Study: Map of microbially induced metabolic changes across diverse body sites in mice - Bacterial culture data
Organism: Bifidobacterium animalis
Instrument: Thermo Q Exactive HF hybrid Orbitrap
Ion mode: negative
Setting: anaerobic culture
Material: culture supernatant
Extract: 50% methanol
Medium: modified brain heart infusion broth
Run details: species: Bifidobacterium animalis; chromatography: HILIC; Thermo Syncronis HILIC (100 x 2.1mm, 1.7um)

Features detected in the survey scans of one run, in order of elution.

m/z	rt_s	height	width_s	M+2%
134.865	490	3.9e4	9	-
146.923	490	3.7e4	28	-
373.171	490	3.0e4	3	-
104.953	490	2.8e4	3	-
258.914	490	2.6e4	3	-
182.896	490	1.8e4	6	-
188.932	490	1.7e4	10	-
189.931	490	1.5e4	39	-
306.111	490	1.4e4	4	-
342.127	490	1.2e4	6	-
329.181	491	9.2e4	4	-
640.329	491	6.7e4	4	-
360.176	491	5.1e4	3	-
348.122	491	2.6e4	5	-
385.135	491	1.4e4	3	-
267.097	491	7.6e4	4	-
388.171	491	5.7e4	3	-
216.048	491	5.2e4	4	-
144.027	491	2.8e4	3	-
421.181	491	2.1e4	5	-
258.069	492	6.7e4	3	-
114.019	492	6.6e4	4	-
187.071	492	4.1e4	3	-
575.336	492	2.9e4	4	-
277.121	492	2.9e4	4	-
359.192	492	2.3e4	4	-
470.260	492	2.0e4	3	-
84.009	492	1.9e4	19	-
327.166	492	1.3e4	5	-
398.203	492	1.3e4	4	-
366.213	492	1.2e4	4	-
403.218	492	1.2e4	8	-
95.025	492	1.1e4	4	-
355.197	493	7.4e4	3	-
256.129	493	7.4e4	2	-
145.061	493	6.9e4	5	-
560.237	493	5.7e4	3	-
230.113	493	4.6e4	4	-
375.187	493	3.1e4	5	-
379.170	493	2.5e4	5	-
273.108	493	1.6e4	3	-
372.137	493	1.3e4	6	-
445.228	493	1.2e4	5	-
271.090	494	1.0e5	3	-
374.155	494	8.1e4	4	-
412.218	494	4.4e4	7	-
435.186	494	2.0e4	5	-
182.056	494	1.8e4	3	-
337.150	494	1.6e4	3	-
704.306	494	1.2e4	5	-
387.113	494	5.1e4	3	-
594.250	494	3.1e4	3	-
262.085	494	1.8e4	3	-
299.918	494	1.7e4	10	-
486.255	494	1.3e4	3	-
389.202	494	1.3e4	4	-
388.171	495	3.9e4	3	-
248.959	495	2.0e4	10	-
502.773	495	2.0e4	4	-
498.255	495	1.7e4	3	-
642.321	495	1.4e4	4	-
740.321	495	1.3e4	5	-
415.218	495	1.3e4	2	-
302.134	496	8.3e4	6	-
318.165	496	6.6e4	3	-
277.085	496	2.3e4	3	-
372.187	496	1.4e4	5	-
346.160	497	9.1e4	8	-
132.867	497	8.6e4	5	-
323.027	497	7.2e4	4	-
331.161	497	5.3e4	4	-
134.864	497	4.7e4	5	-
171.077	497	3.9e4	3	-
134.865	497	3.6e4	5	-
355.197	497	3.3e4	3	-
136.862	497	2.1e4	5	-
477.281	497	2.0e4	4	-
181.071	497	2.0e4	5	-
312.116	497	1.7e4	4	-
358.172	497	1.7e4	3	-
420.197	497	1.4e4	5	-
332.145	497	6.1e4	6	-
569.291	497	4.0e4	3	-
484.239	497	3.6e4	5	-
300.119	497	1.9e4	5	-
255.134	497	1.5e4	65	-
167.996	497	1.4e4	3	-
362.874	497	1.2e4	10	-
663.297	497	1.2e4	3	-
510.216	497	1.2e4	4	-
257.074	498	3.8e4	5	-
263.069	498	3.1e4	4	-
573.265	498	1.5e4	7	-
511.265	498	1.5e4	3	-
514.249	499	4.8e4	4	-
380.228	499	4.1e4	7	-
309.108	499	3.0e4	3	-
566.256	499	2.5e4	2	-
406.181	499	2.3e4	4	-
216.098	499	2.2e4	3	-
296.064	499	2.1e4	16	-
361.171	499	1.9e4	4	-
405.205	499	1.8e4	3	-
405.197	499	1.7e4	4	-
399.271	499	1.6e4	3	-
407.165	499	1.1e4	3	-
168.027	500	1.1e5	3	-
290.134	500	9.8e4	3	-
172.867	500	7.6e4	10	-
301.150	500	7.2e4	3	-
102.948	500	6.7e4	7	-
187.941	500	5.4e4	10	-
245.042	500	5.2e4	3	-
158.846	500	4.5e4	4	-
245.970	500	4.4e4	3	-
136.909	500	4.0e4	4	-
560.255	500	4.0e4	3	-
88.040	500	3.9e4	4	-
236.014	500	3.6e4	3	-
232.931	500	2.4e4	8	-
371.192	500	2.1e4	4	-
417.197	500	1.9e4	4	-
166.832	500	1.9e4	4	-
182.896	500	1.9e4	10	-
326.902	500	1.9e4	4	-
340.197	500	1.6e4	5	-
101.072	500	1.5e4	4	-
317.019	500	1.5e4	7	-
130.874	500	1.5e4	7	-
445.192	500	1.4e4	7	-
500.234	500	1.4e4	4	-
171.910	500	1.4e4	2	-
390.868	500	1.3e4	10	-
359.192	500	1.3e4	5	-
470.223	500	1.2e4	4	-
580.257	500	1.2e4	3	-
685.315	500	8.4e4	3	-
475.202	500	7.9e4	3	-
543.276	500	5.2e4	3	-
360.140	500	4.5e4	3	-
463.148	500	4.4e4	2	-
244.986	500	4.1e4	3	-
716.344	500	2.9e4	3	-
188.103	500	2.8e4	3	-
489.200	500	2.3e4	2	-
501.229	500	2.1e4	3	-
458.224	500	1.3e4	3	-
405.249	500	1.3e4	4	-
295.092	500	1.2e4	4	-
433.191	500	1.1e4	10	-
202.082	501	6.1e4	2	-
213.048	501	5.9e4	4	-
301.129	501	4.9e4	2	-
287.135	501	3.8e4	4	-
502.213	501	3.6e4	4	-
431.176	501	3.2e4	4	-
229.082	501	2.2e4	3	-
272.124	501	1.1e4	4	-
371.265	502	6.9e4	6	-
546.732	502	5.8e4	2	-
428.213	502	5.3e4	4	-
373.171	502	5.0e4	5	-
604.245	502	4.5e4	3	-
413.163	502	1.5e4	7	-
457.192	502	1.2e4	5	-
444.208	502	1.2e4	7	-
304.032	503	1.0e5	3	-
613.263	503	4.0e4	3	-
628.307	503	2.9e4	5	-
573.250	503	2.7e4	3	-
157.011	503	2.2e4	7	-
355.172	503	1.5e4	2	-
100.914	503	1.5e4	9	-
174.088	503	7.6e4	3	-
100.926	503	4.0e4	8	-
131.082	503	3.3e4	3	-
385.255	503	2.8e4	3	-
252.145	503	1.4e4	3	-
131.046	504	1.1e5	4	-
232.093	504	7.7e4	2	-
243.059	504	6.6e4	3	-
188.103	504	2.5e4	2	-
335.132	504	2.4e4	4	-
290.134	504	2.2e4	3	-
288.119	504	2.1e4	5	-
323.027	504	1.5e4	4	-
478.676	504	1.3e4	2	-
302.134	504	1.2e4	7	-
117.919	505	6.3e4	6	-
586.282	505	6.1e4	4	-
660.308	505	4.3e4	3	-
346.054	505	3.5e4	4	-
566.748	505	3.3e4	3	-
327.166	505	2.8e4	3	-
456.208	505	2.3e4	4	-
273.069	505	2.2e4	3	-
115.897	505	1.6e4	5	-
519.239	505	1.3e4	4	-
461.187	506	5.1e4	4	-
559.268	506	3.0e4	4	-
